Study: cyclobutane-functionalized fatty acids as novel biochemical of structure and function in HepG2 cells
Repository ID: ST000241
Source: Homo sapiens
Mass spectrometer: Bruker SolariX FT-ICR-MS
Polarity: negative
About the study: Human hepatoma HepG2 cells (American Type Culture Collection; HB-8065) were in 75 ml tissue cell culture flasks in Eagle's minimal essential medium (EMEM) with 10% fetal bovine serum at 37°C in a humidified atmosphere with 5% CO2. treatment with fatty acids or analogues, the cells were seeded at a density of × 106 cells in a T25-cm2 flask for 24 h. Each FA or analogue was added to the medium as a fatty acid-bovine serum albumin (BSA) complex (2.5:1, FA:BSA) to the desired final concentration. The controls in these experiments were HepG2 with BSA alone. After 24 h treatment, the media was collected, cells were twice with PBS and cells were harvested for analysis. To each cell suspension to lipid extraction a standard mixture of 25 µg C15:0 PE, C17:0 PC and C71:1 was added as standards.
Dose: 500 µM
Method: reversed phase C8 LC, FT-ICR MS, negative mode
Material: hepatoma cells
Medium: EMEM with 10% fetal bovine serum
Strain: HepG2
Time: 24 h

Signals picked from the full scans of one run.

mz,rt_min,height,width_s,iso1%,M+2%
449.144,10.89,4.7e5,14,22,-
449.144,11.45,4.5e5,18,-,-
431.178,12.59,3.7e5,12,-,-
499.164,12.63,4.8e5,11,21,-
421.150,12.63,2.0e5,11,-,-
448.168,12.66,2.3e5,9,-,-
311.166,15.31,1.9e5,9,-,-
522.312,15.85,2.6e5,12,-,-
293.177,15.89,1.8e5,11,-,-
341.266,16.03,3.0e5,13,-,-
450.256,16.07,2.2e5,10,-,-
807.574,16.21,3.0e5,14,-,-
776.525,16.22,4.4e5,14,-,-
219.174,16.24,3.7e5,4,-,-
500.271,16.24,3.2e5,10,41,-
790.504,16.31,2.3e5,21,-,-
854.567,16.31,2.1e5,13,54,-
828.553,16.33,5.3e5,14,63,-
802.539,16.33,3.5e5,17,61,-
777.528,16.33,2.3e5,13,-,-
793.523,16.33,1.9e5,17,-,-
299.199,16.34,3.5e5,15,-,-
832.585,16.34,2.3e5,22,-,-
443.295,16.57,2.2e5,22,-,-
297.241,16.61,2.8e5,11,-,-
445.311,16.89,4.4e5,14,33,-
325.272,17.22,7.0e5,10,-,-
325.272,17.28,8.0e5,7,26,-
323.256,17.52,4.7e5,12,28,-
918.616,17.52,1.9e5,23,-,-
854.567,17.54,1.8e5,47,58,-
452.272,17.55,2.3e6,10,24,4
323.256,17.64,5.7e5,8,-,-
325.273,17.72,7.2e5,4,33,-
325.272,17.78,1.4e6,7,18,-
326.275,17.83,3.4e5,5,-,-
325.272,17.88,1.7e6,12,-,-
651.543,17.88,5.6e5,9,49,-
325.273,17.91,1.6e6,4,-,-
478.287,17.94,2.3e6,13,28,-
599.309,18.12,2.6e5,10,-,-
401.286,18.88,2.3e5,8,-,-
854.567,18.94,3.5e5,129,-,-
540.322,19.18,2.2e6,23,36,-
828.553,19.18,4.8e5,108,-,-
540.312,19.22,1.8e5,13,-,-
829.557,19.34,2.7e5,79,-,-
480.303,19.36,2.7e6,11,28,4
566.336,19.54,9.9e5,24,-,-
506.317,19.58,3.1e5,12,-,-
567.340,19.60,3.2e5,22,-,-
792.519,19.69,1.5e6,112,-,-
255.231,19.72,5.1e5,6,-,-
255.231,19.76,5.9e5,5,19,-
281.246,19.90,3.2e5,5,-,-
793.523,19.97,7.5e5,121,-,-
281.247,20.00,6.7e5,9,24,-
465.298,20.06,2.2e5,9,-,-
794.526,20.09,2.7e5,65,-,-
833.588,20.17,1.9e5,77,-,-
818.533,20.24,4.2e5,69,-,-
790.540,20.27,2.8e5,84,-,-
807.574,20.46,6.5e5,169,-,-
832.586,20.51,3.3e5,98,-,-
819.536,20.52,2.4e5,45,-,-
806.571,20.61,1.2e6,180,-,-
846.563,21.08,3.6e5,75,-,-
806.553,21.14,1.9e5,11,-,-
284.266,21.23,1.8e5,9,-,-
283.262,21.26,5.3e5,11,-,-
874.557,21.37,2.0e5,25,-,-
806.553,21.40,2.1e5,12,45,-
778.541,21.45,3.1e5,29,-,-
847.566,21.48,1.9e5,70,-,-
804.535,21.51,1.9e5,34,-,-
808.577,21.52,1.9e5,26,-,-
775.577,21.57,2.2e5,30,-,-
820.549,21.60,6.8e5,42,48,-
297.277,21.63,7.6e5,5,-,-
298.281,21.64,2.7e5,4,-,-
568.352,21.67,2.5e5,21,38,-
297.277,21.79,7.8e6,5,15,-
297.277,21.85,1.5e7,7,23,3
1030.807,21.85,1.8e5,14,-,-
198.528,21.87,5.9e5,5,-,-
298.278,21.88,2.1e5,10,-,-
617.537,21.88,1.8e5,13,-,-
872.540,21.90,2.2e5,14,54,-
595.556,21.91,1.1e7,9,46,10
596.570,21.91,3.7e5,9,-,-
198.863,21.91,2.8e5,9,23,-
148.642,21.91,2.1e5,9,-,-
1056.821,21.93,7.4e5,13,74,-
1082.834,21.93,2.2e5,12,70,-
297.278,21.94,1.5e7,5,-,-
876.507,22.02,1.8e5,16,-,-
874.556,22.05,2.7e5,13,53,-
806.555,22.05,2.5e5,10,-,-
925.516,22.06,2.4e5,7,-,-
821.552,22.09,3.0e5,30,44,-
